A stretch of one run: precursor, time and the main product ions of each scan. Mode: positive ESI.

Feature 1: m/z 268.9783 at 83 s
|M/Z|rel_int|
|-----|-----|
|52.0456|20|
|73.0474|22|
|164.9049|22|
|268.9776|1000|

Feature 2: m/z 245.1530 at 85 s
|M/Z|rel_int|
|-----|-----|
|52.0239|57|
|74.0970|1000|
|97.9633|54|
|114.0924|84|
|139.1071|64|
|181.0976|288|

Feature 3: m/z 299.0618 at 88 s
|M/Z|rel_int|
|-----|-----|
|68.0793|38|
|73.0476|81|
|91.0581|64|
|136.0623|122|
|152.0575|84|
|153.0599|49|
|220.9514|50|
|220.9729|88|
|267.7961|50|
|283.0284|188|
|285.0298|87|
|299.0616|1000|

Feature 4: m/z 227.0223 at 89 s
|M/Z|rel_int|
|-----|-----|
|84.0813|761|
|86.0970|1000|
|181.1330|347|
|220.2152|763|

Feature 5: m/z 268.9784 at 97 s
|M/Z|rel_int|
|-----|-----|
|74.0966|44|
|135.0452|23|
|220.2605|50|
|268.9775|1000|

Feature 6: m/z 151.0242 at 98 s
|M/Z|rel_int|
|-----|-----|
|67.0545|162|
|73.0475|220|
|81.0699|317|
|91.0577|573|
|93.0370|263|
|93.0541|181|
|107.0858|191|
|109.1015|322|
|117.9662|239|
|123.0801|244|
|128.0196|233|
|151.0243|1000|

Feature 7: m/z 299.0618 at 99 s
|M/Z|rel_int|
|-----|-----|
|73.0472|48|
|84.8833|47|
|217.8877|125|
|217.9127|82|
|222.1983|56|
|230.8553|53|
|281.0510|79|
|283.0304|200|
|285.0283|143|
|299.0618|1000|

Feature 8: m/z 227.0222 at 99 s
|M/Z|rel_int|
|-----|-----|
|86.0969|799|
|146.1823|164|
|227.0184|1000|

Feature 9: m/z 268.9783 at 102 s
|M/Z|rel_int|
|-----|-----|
|51.9193|22|
|57.6938|25|
|85.5742|29|
|113.7783|26|
|121.6128|26|
|177.4980|26|
|182.2635|28|
|224.4462|32|
|268.9776|1000|

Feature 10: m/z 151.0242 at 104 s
|M/Z|rel_int|
|-----|-----|
|72.9985|192|
|73.0471|317|
|77.9757|203|
|85.9087|229|
|91.0576|306|
|95.0858|349|
|104.9571|203|
|105.0698|362|
|109.0648|323|
|109.1017|258|
|117.9659|362|
|151.0239|1000|

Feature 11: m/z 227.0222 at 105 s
|M/Z|rel_int|
|-----|-----|
|86.0970|505|
|203.9380|180|
|210.9934|169|
|220.7992|291|
|227.0182|1000|

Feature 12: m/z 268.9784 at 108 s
|M/Z|rel_int|
|-----|-----|
|52.2080|25|
|194.7464|27|
|209.4561|27|
|222.4434|47|
|241.9770|29|
|268.9779|1000|

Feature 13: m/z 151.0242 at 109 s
|M/Z|rel_int|
|-----|-----|
|73.0473|236|
|91.0579|656|
|92.1006|273|
|95.0862|596|
|105.0701|570|
|109.0648|448|
|116.9670|267|
|128.0195|323|
|151.0244|1000|

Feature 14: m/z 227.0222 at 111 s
|M/Z|rel_int|
|-----|-----|
|86.0969|1000|
|183.1185|118|
|216.8916|141|
|222.9161|101|
|227.0185|675|

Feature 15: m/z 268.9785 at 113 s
|M/Z|rel_int|
|-----|-----|
|67.9789|26|
|199.1944|28|
|220.2036|82|
|263.0272|27|
|266.9981|31|
|268.9774|1000|

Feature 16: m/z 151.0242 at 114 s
|M/Z|rel_int|
|-----|-----|
|61.0115|210|
|81.0706|490|
|91.0582|260|
|95.0861|412|
|105.0707|360|
|107.0856|372|
|109.0651|338|
|116.0023|230|
|117.9660|354|
|123.0805|349|
|151.0243|1000|

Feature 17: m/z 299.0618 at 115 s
|M/Z|rel_int|
|-----|-----|
|136.0616|155|
|137.0654|84|
|178.9658|55|
|195.8878|63|
|272.2323|50|
|281.0534|69|
|283.0309|175|
|283.2696|66|
|285.0278|148|
|299.0617|1000|

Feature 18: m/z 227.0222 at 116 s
|M/Z|rel_int|
|-----|-----|
|50.0280|153|
|86.0970|612|
|227.0196|1000|

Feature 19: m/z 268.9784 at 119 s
|M/Z|rel_int|
|-----|-----|
|56.4194|24|
|61.2517|22|
|106.0211|23|
|147.5598|28|
|268.9779|1000|

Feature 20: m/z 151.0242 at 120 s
|M/Z|rel_int|
|-----|-----|
|77.8903|180|
|91.0575|254|
|95.0859|325|
|105.0702|403|
|109.0649|429|
|123.0803|537|
|140.9814|204|
|151.0243|1000|

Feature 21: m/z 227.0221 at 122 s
|M/Z|rel_int|
|-----|-----|
|86.0449|189|
|86.0970|1000|
|180.9106|215|
|203.9382|221|
|210.9907|277|
|216.8920|263|

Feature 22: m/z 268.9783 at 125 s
|M/Z|rel_int|
|-----|-----|
|91.0576|32|
|184.8112|25|
|209.0928|27|
|268.9777|1000|

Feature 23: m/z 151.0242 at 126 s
|M/Z|rel_int|
|-----|-----|
|67.0547|119|
|81.9457|109|
|91.0581|234|
|95.0858|198|
|109.0651|203|
|117.9662|216|
|123.0800|146|
|131.9527|98|
|151.0244|1000|

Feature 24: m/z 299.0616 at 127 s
|M/Z|rel_int|
|-----|-----|
|115.0067|40|
|283.0286|200|
|285.0284|138|
|299.0615|1000|

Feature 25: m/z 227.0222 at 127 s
|M/Z|rel_int|
|-----|-----|
|86.0966|1000|
|182.1525|355|
|216.8904|378|

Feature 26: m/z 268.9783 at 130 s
|M/Z|rel_int|
|-----|-----|
|59.5016|24|
|62.8094|25|
|139.7825|26|
|186.0372|23|
|212.6529|24|
|216.1124|22|
|268.9781|1000|

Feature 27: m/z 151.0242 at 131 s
|M/Z|rel_int|
|-----|-----|
|57.0333|161|
|67.0548|239|
|81.0705|206|
|91.0578|282|
|95.0494|173|
|95.0856|286|
|105.0703|178|
|109.0648|299|
|117.9668|276|
|118.0351|168|
|122.8485|181|
|151.0244|1000|

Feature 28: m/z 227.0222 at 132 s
|M/Z|rel_int|
|-----|-----|
|86.0968|1000|
|90.9768|254|
|114.0916|184|
|203.9386|207|

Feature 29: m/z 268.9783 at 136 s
|M/Z|rel_int|
|-----|-----|
|73.0470|29|
|123.9080|21|
|224.1904|32|
|266.9982|24|
|268.9779|1000|

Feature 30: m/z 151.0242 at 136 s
|M/Z|rel_int|
|-----|-----|
|73.0474|221|
|81.0705|414|
|91.0582|200|
|93.0547|246|
|95.0860|389|
|100.0249|198|
|105.0703|273|
|109.0652|428|
|123.0805|438|
|128.0196|283|
|140.9825|250|
|151.0242|1000|

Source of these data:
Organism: Oscillatoria acuminata PCC 6304
MS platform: Q Exactive HF
Extract: solid phase extraction
Setting: shaking flask culture
Material: culture supernatant
Data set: Non-targeted metabolomics with extracts of 20 cyanobacterial strains - contribution to microbeMASST
